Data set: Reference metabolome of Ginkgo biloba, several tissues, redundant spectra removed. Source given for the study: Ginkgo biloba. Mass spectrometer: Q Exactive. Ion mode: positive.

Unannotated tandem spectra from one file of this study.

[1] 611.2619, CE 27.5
137.059 5
164.087 5
278.133 5
479.822 6
611.261 100

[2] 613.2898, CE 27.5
53.000 15
56.966 71
97.992 20
98.976 70
116.987 35
131.002 32
140.002 48
149.012 22
154.018 27
158.013 30
158.997 45
161.069 20
170.013 22
172.028 31
195.045 34
200.024 52
240.055 19
316.072 64
317.180 53
334.083 36
335.189 24
358.168 21
358.204 100
553.271 82
574.709 24

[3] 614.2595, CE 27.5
63.912 5
66.025 5
91.055 13
103.055 15
131.050 18
137.060 100
140.951 5
151.076 16
245.096 6
246.989 5
249.213 6
289.087 6
303.103 14
315.104 10
316.110 7
347.129 9
365.138 7
383.148 10
471.176 25
483.180 17
531.199 9

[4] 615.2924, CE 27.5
56.614 4
58.500 4
58.580 4
62.529 4
80.704 4
82.649 5
181.686 5
200.009 6
223.040 6
248.703 6
615.293 100

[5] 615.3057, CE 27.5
56.966 68
98.976 87
112.991 23
116.986 49
131.002 22
134.997 27
140.002 60
149.012 42
154.018 35
158.014 49
158.997 24
172.029 37
177.008 17
181.029 24
183.964 18
190.040 19
200.023 93
223.080 18
227.971 20
275.044 20
316.072 77
319.196 34
334.084 36
360.221 100
379.217 46
555.284 88

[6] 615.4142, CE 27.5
56.966 8
291.163 6
309.173 38
327.184 52
332.189 16
345.195 19
350.200 39
368.210 100
615.410 5

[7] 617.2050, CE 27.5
388.024 16
391.271 17
406.003 16
431.479 16
617.204 100

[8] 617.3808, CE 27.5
62.000 40
81.070 100
372.152 65
511.813 58
617.379 77

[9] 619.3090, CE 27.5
56.950 2
67.055 3
81.070 3
289.983 3
457.258 4
571.356 4
619.308 100

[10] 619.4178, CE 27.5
87.045 9
90.878 5
110.841 5
262.842 6
470.750 6
619.419 100

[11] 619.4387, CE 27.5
57.071 1
87.045 2
91.055 2
167.034 4
203.900 2
218.239 2
310.830 2
339.338 2
591.277 2
619.439 100

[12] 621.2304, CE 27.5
56.066 2
137.060 5
159.042 5
174.175 2
383.163 2
474.423 2
621.230 100
